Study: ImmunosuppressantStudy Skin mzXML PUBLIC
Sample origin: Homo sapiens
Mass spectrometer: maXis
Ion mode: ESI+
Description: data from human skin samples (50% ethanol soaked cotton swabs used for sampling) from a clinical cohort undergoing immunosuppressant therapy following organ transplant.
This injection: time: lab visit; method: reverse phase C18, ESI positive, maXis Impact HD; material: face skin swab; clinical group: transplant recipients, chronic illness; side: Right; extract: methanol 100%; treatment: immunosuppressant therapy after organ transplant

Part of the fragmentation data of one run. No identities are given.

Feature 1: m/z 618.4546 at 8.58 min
  m_z:113.0623, y:8
  m_z:191.1078, y:8
  m_z:201.1504, y:100
  m_z:202.1517, y:10
  m_z:257.1756, y:29
  m_z:313.2011, y:14
  m_z:327.2542, y:20
  m_z:331.9532, y:8
  m_z:333.1659, y:20
  m_z:334.1709, y:10
  m_z:335.1812, y:14
  m_z:361.1986, y:16
  m_z:457.3150, y:13
  m_z:475.9878, y:11
  m_z:540.0052, y:18
  m_z:558.0174, y:8
  m_z:615.4370, y:12
  m_z:616.4246, y:10

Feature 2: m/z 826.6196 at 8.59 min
  m_z:125.0947, y:15
  m_z:145.0730, y:21
  m_z:147.0451, y:31
  m_z:171.1371, y:17
  m_z:177.1112, y:18
  m_z:189.0917, y:21
  m_z:191.0745, y:47
  m_z:195.0547, y:13
  m_z:199.1710, y:26
  m_z:227.1291, y:15
  m_z:227.2014, y:100
  m_z:239.0941, y:22
  m_z:255.2327, y:27
  m_z:259.1791, y:14
  m_z:283.2672, y:15
  m_z:483.3636, y:17
  m_z:497.3881, y:16
  m_z:823.5489, y:13

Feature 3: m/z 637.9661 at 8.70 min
  m_z:124.0887, y:14
  m_z:151.0071, y:16
  m_z:167.0437, y:34
  m_z:168.0797, y:15
  m_z:173.1528, y:15
  m_z:231.1952, y:13
  m_z:283.2624, y:82
  m_z:284.2652, y:14
  m_z:309.2772, y:44
  m_z:310.2823, y:23
  m_z:311.2938, y:34
  m_z:327.2528, y:100
  m_z:328.2597, y:31
  m_z:412.3586, y:13
  m_z:493.3502, y:96
  m_z:494.3527, y:34
  m_z:634.4429, y:14
  m_z:635.4495, y:20

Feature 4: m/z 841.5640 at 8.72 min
  m_z:117.0912, y:4
  m_z:171.1405, y:2
  m_z:175.1363, y:2
  m_z:199.1705, y:4
  m_z:227.2005, y:17
  m_z:228.2048, y:7
  m_z:233.1168, y:1
  m_z:233.1757, y:2
  m_z:255.2342, y:3
  m_z:283.2610, y:2
  m_z:327.2582, y:1
  m_z:447.2911, y:1
  m_z:505.3384, y:2
  m_z:697.4456, y:1
  m_z:698.4548, y:1
  m_z:839.5496, y:3
  m_z:839.5945, y:1
  m_z:841.5637, y:100

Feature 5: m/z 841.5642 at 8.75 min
  m_z:89.0610, y:2
  m_z:175.1323, y:3
  m_z:177.1127, y:3
  m_z:199.1704, y:4
  m_z:201.1443, y:3
  m_z:227.2014, y:97
  m_z:228.2043, y:14
  m_z:229.2045, y:2
  m_z:233.1757, y:2
  m_z:255.2318, y:3
  m_z:271.2266, y:3
  m_z:283.2639, y:4
  m_z:284.2682, y:2
  m_z:359.2784, y:4
  m_z:697.4471, y:6
  m_z:841.5640, y:100

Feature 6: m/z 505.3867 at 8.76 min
  m_z:99.0451, y:6
  m_z:123.0241, y:6
  m_z:145.0852, y:5
  m_z:157.1038, y:5
  m_z:192.1132, y:5
  m_z:206.0849, y:5
  m_z:227.2021, y:5
  m_z:237.1066, y:6
  m_z:255.2311, y:5
  m_z:256.2384, y:6
  m_z:271.0657, y:5
  m_z:311.2999, y:6
  m_z:349.1630, y:6
  m_z:399.2574, y:6
  m_z:503.2336, y:6
  m_z:503.3315, y:6
  m_z:503.3694, y:6
  m_z:505.3865, y:100

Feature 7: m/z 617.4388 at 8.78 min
  m_z:109.0995, y:4
  m_z:127.0814, y:2
  m_z:149.0614, y:3
  m_z:201.1433, y:3
  m_z:205.0820, y:3
  m_z:227.2003, y:3
  m_z:331.1515, y:6
  m_z:333.1668, y:17
  m_z:334.1680, y:6
  m_z:335.1788, y:4
  m_z:359.1803, y:3
  m_z:361.2029, y:3
  m_z:363.2205, y:3
  m_z:394.3488, y:3
  m_z:409.3420, y:3
  m_z:475.9894, y:3
  m_z:615.4224, y:10
  m_z:617.4380, y:100

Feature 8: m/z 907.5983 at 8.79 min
  m_z:113.0640, y:5
  m_z:133.0876, y:10
  m_z:147.0501, y:6
  m_z:171.1415, y:5
  m_z:177.1132, y:9
  m_z:227.2003, y:82
  m_z:228.2029, y:9
  m_z:255.2316, y:76
  m_z:256.2347, y:16
  m_z:283.2632, y:100
  m_z:284.2690, y:13
  m_z:349.1812, y:8
  m_z:419.2220, y:6
  m_z:437.2324, y:7
  m_z:903.6540, y:6
  m_z:904.6493, y:11
  m_z:905.6410, y:7
  m_z:907.6017, y:12

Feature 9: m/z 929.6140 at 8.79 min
  m_z:133.0858, y:25
  m_z:199.1664, y:9
  m_z:227.2017, y:100
  m_z:228.2034, y:18
  m_z:255.2316, y:73
  m_z:256.2348, y:21
  m_z:261.1254, y:9
  m_z:283.2630, y:87
  m_z:284.2656, y:21
  m_z:311.2940, y:10
  m_z:375.2017, y:8
  m_z:393.2144, y:9
  m_z:461.3596, y:14
  m_z:463.2568, y:8
  m_z:570.3242, y:7
  m_z:601.3033, y:8
  m_z:844.5145, y:7
  m_z:927.6334, y:13

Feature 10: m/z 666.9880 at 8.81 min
  m_z:115.1129, y:40
  m_z:117.0921, y:24
  m_z:149.0982, y:22
  m_z:173.1538, y:29
  m_z:185.0830, y:17
  m_z:199.1701, y:20
  m_z:227.2011, y:56
  m_z:228.2064, y:17
  m_z:231.1950, y:22
  m_z:255.2327, y:36
  m_z:256.2376, y:21
  m_z:283.2619, y:48
  m_z:309.2787, y:81
  m_z:311.2939, y:100
  m_z:312.3008, y:38
  m_z:429.2871, y:19
  m_z:663.4816, y:33
  m_z:664.4810, y:21

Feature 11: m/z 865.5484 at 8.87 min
  m_z:123.0389, y:8
  m_z:171.1386, y:8
  m_z:227.2010, y:18
  m_z:228.2052, y:12
  m_z:233.1727, y:11
  m_z:255.1171, y:8
  m_z:255.2322, y:17
  m_z:283.2641, y:35
  m_z:284.2693, y:7
  m_z:561.4152, y:10
  m_z:679.4537, y:7
  m_z:736.5002, y:7
  m_z:861.6043, y:10
  m_z:862.6065, y:9
  m_z:863.3192, y:10
  m_z:863.4954, y:7
  m_z:863.5864, y:19
  m_z:865.5521, y:100

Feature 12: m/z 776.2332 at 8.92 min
  m_z:109.1019, y:23
  m_z:223.0656, y:28
  m_z:225.0427, y:30
  m_z:227.2015, y:78
  m_z:228.2032, y:22
  m_z:255.2318, y:76
  m_z:256.2367, y:19
  m_z:283.2636, y:100
  m_z:284.2681, y:44
  m_z:299.0631, y:31
  m_z:300.0625, y:22
  m_z:309.2827, y:18
  m_z:341.0191, y:23
  m_z:355.0669, y:51
  m_z:356.0709, y:34
  m_z:359.0291, y:40
  m_z:373.0822, y:19
  m_z:774.5568, y:39

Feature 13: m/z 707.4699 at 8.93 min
  m_z:171.1383, y:4
  m_z:201.1477, y:12
  m_z:202.1521, y:4
  m_z:255.2340, y:5
  m_z:283.1905, y:29
  m_z:283.2643, y:9
  m_z:284.1939, y:4
  m_z:309.2754, y:4
  m_z:327.2531, y:29
  m_z:328.2561, y:7
  m_z:381.2257, y:37
  m_z:382.2287, y:8
  m_z:541.3726, y:4
  m_z:563.3556, y:14
  m_z:564.3624, y:4
  m_z:704.5172, y:5
  m_z:705.5219, y:10
  m_z:707.4690, y:100

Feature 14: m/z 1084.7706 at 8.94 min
  m_z:133.0893, y:2
  m_z:155.0709, y:2
  m_z:199.1684, y:6
  m_z:227.2019, y:100
  m_z:228.2041, y:15
  m_z:255.2325, y:85
  m_z:256.2361, y:17
  m_z:283.2632, y:7
  m_z:299.2570, y:3
  m_z:1084.7710, y:19

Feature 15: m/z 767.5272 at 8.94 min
  m_z:109.1086, y:4
  m_z:125.0961, y:5
  m_z:199.1708, y:3
  m_z:213.0042, y:3
  m_z:227.2005, y:7
  m_z:228.2037, y:3
  m_z:255.2305, y:5
  m_z:283.2569, y:7
  m_z:349.1777, y:3
  m_z:483.2695, y:3
  m_z:485.2878, y:3
  m_z:511.2661, y:3
  m_z:515.3282, y:3
  m_z:619.4342, y:4
  m_z:764.5644, y:18
  m_z:765.5162, y:8
  m_z:765.5652, y:21
  m_z:767.5274, y:100

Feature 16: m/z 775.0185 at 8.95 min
  m_z:123.0429, y:12
  m_z:131.0746, y:13
  m_z:183.1753, y:18
  m_z:227.1290, y:13
  m_z:227.2010, y:78
  m_z:228.2048, y:22
  m_z:255.2330, y:78
  m_z:257.2208, y:12
  m_z:283.2632, y:100
  m_z:284.2620, y:16
  m_z:355.0676, y:18
  m_z:411.3560, y:16
  m_z:437.2337, y:13
  m_z:481.2604, y:20
  m_z:490.2993, y:12
  m_z:519.4012, y:13
  m_z:771.5587, y:15
  m_z:772.5547, y:18

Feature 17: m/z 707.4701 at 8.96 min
  m_z:201.1492, y:11
  m_z:202.1486, y:6
  m_z:227.2015, y:5
  m_z:255.2322, y:10
  m_z:283.1899, y:51
  m_z:283.2634, y:8
  m_z:284.1926, y:9
  m_z:327.2539, y:32
  m_z:328.2587, y:8
  m_z:381.2248, y:46
  m_z:382.2304, y:7
  m_z:421.2543, y:6
  m_z:449.2893, y:8
  m_z:563.3536, y:12
  m_z:564.3588, y:7
  m_z:704.5053, y:8
  m_z:705.5229, y:15
  m_z:707.4695, y:100

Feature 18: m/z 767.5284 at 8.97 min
  m_z:127.1145, y:1
  m_z:145.0696, y:1
  m_z:201.1490, y:3
  m_z:202.1532, y:1
  m_z:203.1553, y:1
  m_z:327.2520, y:1
  m_z:329.2583, y:1
  m_z:623.4169, y:2
  m_z:624.4186, y:1
  m_z:764.5661, y:1
  m_z:765.5342, y:1
  m_z:767.5280, y:100

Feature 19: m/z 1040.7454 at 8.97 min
  m_z:111.0461, y:3
  m_z:133.0855, y:2
  m_z:155.0711, y:2
  m_z:183.1730, y:3
  m_z:199.1689, y:10
  m_z:227.2012, y:100
  m_z:228.2049, y:14
  m_z:255.2324, y:96
  m_z:256.2355, y:14
  m_z:257.2379, y:3
  m_z:283.2627, y:8
  m_z:284.2669, y:3
  m_z:299.2591, y:2
  m_z:359.2796, y:2
  m_z:1040.7422, y:20

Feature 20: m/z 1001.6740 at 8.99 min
  m_z:133.0849, y:1
  m_z:171.1372, y:1
  m_z:227.2009, y:18
  m_z:228.2042, y:8
  m_z:229.2088, y:1
  m_z:255.2328, y:18
  m_z:256.2359, y:10
  m_z:257.2389, y:3
  m_z:283.2590, y:1
  m_z:333.1710, y:1
  m_z:997.4283, y:1
  m_z:997.7227, y:3
  m_z:998.4226, y:1
  m_z:998.7250, y:3
  m_z:999.6844, y:2
  m_z:999.7124, y:1
  m_z:999.7286, y:2
  m_z:1001.6752, y:100

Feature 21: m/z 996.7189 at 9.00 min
  m_z:99.0452, y:2
  m_z:147.0459, y:3
  m_z:155.0712, y:3
  m_z:199.1704, y:9
  m_z:227.2015, y:91
  m_z:228.2055, y:18
  m_z:255.2324, y:100
  m_z:256.2359, y:17
  m_z:271.2267, y:2
  m_z:283.2639, y:5
  m_z:284.2666, y:3
  m_z:996.7184, y:13

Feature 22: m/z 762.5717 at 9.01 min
  m_z:99.1183, y:5
  m_z:127.1129, y:4
  m_z:145.1243, y:7
  m_z:201.1492, y:100
  m_z:202.1530, y:12
  m_z:227.2036, y:5
  m_z:257.1743, y:9
  m_z:327.2529, y:96
  m_z:328.2553, y:22
  m_z:401.2888, y:18
  m_z:457.3189, y:8
  m_z:527.3920, y:17
  m_z:528.3990, y:4
  m_z:601.4314, y:16
  m_z:602.4326, y:5
  m_z:623.4103, y:7
  m_z:759.4950, y:5
  m_z:759.5392, y:6

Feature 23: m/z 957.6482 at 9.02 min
  m_z:99.0469, y:1
  m_z:147.0505, y:1
  m_z:159.1061, y:1
  m_z:171.1405, y:1
  m_z:189.0945, y:1
  m_z:210.1180, y:1
  m_z:227.2000, y:10
  m_z:228.2045, y:6
  m_z:229.2055, y:1
  m_z:244.1618, y:1
  m_z:255.2322, y:13
  m_z:256.2356, y:7
  m_z:257.2347, y:2
  m_z:953.4006, y:1
  m_z:953.6971, y:2
  m_z:954.7056, y:2
  m_z:955.7036, y:1
  m_z:957.6465, y:100

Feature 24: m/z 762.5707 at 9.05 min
  m_z:99.1189, y:3
  m_z:127.1122, y:6
  m_z:145.1242, y:3
  m_z:201.1489, y:54
  m_z:202.1530, y:6
  m_z:257.1751, y:8
  m_z:313.2007, y:5
  m_z:327.2531, y:100
  m_z:328.2567, y:19
  m_z:401.2902, y:25
  m_z:402.2921, y:6
  m_z:457.3147, y:8
  m_z:458.3157, y:3
  m_z:527.3926, y:15
  m_z:528.3965, y:6
  m_z:601.4291, y:28
  m_z:602.4304, y:8
  m_z:623.4124, y:5

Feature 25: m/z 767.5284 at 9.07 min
  m_z:99.1187, y:1
  m_z:127.1120, y:2
  m_z:171.1408, y:1
  m_z:201.1485, y:5
  m_z:227.2014, y:1
  m_z:327.2519, y:1
  m_z:328.2558, y:1
  m_z:329.2618, y:1
  m_z:401.2896, y:2
  m_z:479.2945, y:1
  m_z:481.3135, y:2
  m_z:482.3167, y:1
  m_z:601.4296, y:1
  m_z:621.4478, y:1
  m_z:623.4124, y:8
  m_z:624.4166, y:4
  m_z:625.4188, y:1
  m_z:767.5284, y:100

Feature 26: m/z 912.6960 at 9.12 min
  m_z:89.0630, y:3
  m_z:133.0866, y:3
  m_z:171.1365, y:2
  m_z:199.1696, y:13
  m_z:227.2006, y:100
  m_z:228.1644, y:3
  m_z:228.2045, y:21
  m_z:253.2131, y:2
  m_z:255.2319, y:98
  m_z:256.2353, y:22
  m_z:271.2272, y:5
  m_z:283.2647, y:12
  m_z:284.2689, y:2
  m_z:311.2939, y:3
  m_z:909.5905, y:2
  m_z:910.6454, y:3
  m_z:912.6944, y:14

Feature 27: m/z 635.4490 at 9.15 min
  m_z:139.0724, y:6
  m_z:281.2504, y:7
  m_z:283.1924, y:13
  m_z:283.2640, y:41
  m_z:284.2669, y:10
  m_z:309.2025, y:28
  m_z:309.2796, y:28
  m_z:311.2916, y:8
  m_z:321.1673, y:6
  m_z:325.2366, y:9
  m_z:327.2540, y:49
  m_z:328.2577, y:11
  m_z:329.2587, y:11
  m_z:469.3529, y:11
  m_z:491.3335, y:24
  m_z:492.3374, y:7
  m_z:633.4672, y:19
  m_z:635.4497, y:100

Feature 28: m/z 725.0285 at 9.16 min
  m_z:115.0725, y:31
  m_z:115.1116, y:39
  m_z:117.0910, y:75
  m_z:151.1128, y:36
  m_z:173.1541, y:100
  m_z:227.1981, y:36
  m_z:231.1940, y:81
  m_z:233.1744, y:33
  m_z:255.2321, y:37
  m_z:262.2516, y:77
  m_z:283.2642, y:40
  m_z:311.2169, y:33
  m_z:371.2355, y:49
  m_z:429.2829, y:28
  m_z:445.3210, y:28
  m_z:601.4236, y:29
  m_z:721.5342, y:28
  m_z:722.5275, y:31

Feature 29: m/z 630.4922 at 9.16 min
  m_z:97.1031, y:8
  m_z:227.1972, y:11
  m_z:281.1758, y:7
  m_z:283.2610, y:8
  m_z:315.1571, y:7
  m_z:317.1695, y:7
  m_z:317.1980, y:9
  m_z:319.1859, y:10
  m_z:327.2537, y:100
  m_z:328.2572, y:34
  m_z:329.2577, y:10
  m_z:345.2047, y:8
  m_z:347.2154, y:30
  m_z:355.0754, y:8
  m_z:469.3529, y:8
  m_z:563.4274, y:8
  m_z:613.4570, y:6
  m_z:628.7578, y:9

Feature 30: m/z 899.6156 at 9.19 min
  m_z:87.0457, y:100
  m_z:117.0919, y:43
  m_z:133.0862, y:64
  m_z:175.1343, y:35
  m_z:189.0966, y:24
  m_z:203.1262, y:38
  m_z:204.1312, y:21
  m_z:227.2009, y:74
  m_z:239.0972, y:22
  m_z:255.2318, y:61
  m_z:261.1717, y:62
  m_z:283.1758, y:27
  m_z:283.2641, y:64
  m_z:284.2672, y:26
  m_z:311.2925, y:64
  m_z:415.0395, y:22
  m_z:897.6423, y:45
  m_z:899.6198, y:81
